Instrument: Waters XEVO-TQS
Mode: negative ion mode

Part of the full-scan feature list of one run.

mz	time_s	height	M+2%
211.073	477	8.5e6	-
175.093	477	7.9e6	-
174.837	477	7.6e6	-
211.009	477	7.4e6	-
210.753	477	7.0e6	-
174.709	477	6.9e6	-
210.945	477	6.4e6	-
175.029	477	6.2e6	-
174.645	477	6.1e6	-
210.881	477	5.6e6	-
210.689	477	5.6e6	-
175.157	477	5.4e6	-
174.965	477	4.9e6	-
174.517	477	4.6e6	-
210.497	477	4.3e6	-
210.625	477	4.2e6	-
194.748	477	4.1e6	-
210.561	477	3.6e6	-
195.132	477	3.5e6	-
194.619	477	3.4e6	-
311.133	477	3.1e6	-
240.842	477	2.8e6	-
252.685	477	2.7e6	-
194.491	477	2.6e6	-
194.555	477	2.6e6	-
210.433	477	2.3e6	-
210.817	480	8.1e6	-
211.137	480	7.1e6	-
264.913	480	4.3e6	-
264.977	480	4.3e6	-
194.812	480	3.8e6	-
232.775	480	3.8e6	-
264.785	480	3.7e6	-
252.877	480	3.6e6	-
265.041	480	3.6e6	-
195.004	480	3.4e6	-
264.657	480	3.3e6	-
254.734	480	3.3e6	-
265.361	480	3.2e6	-
311.262	480	3.1e6	-
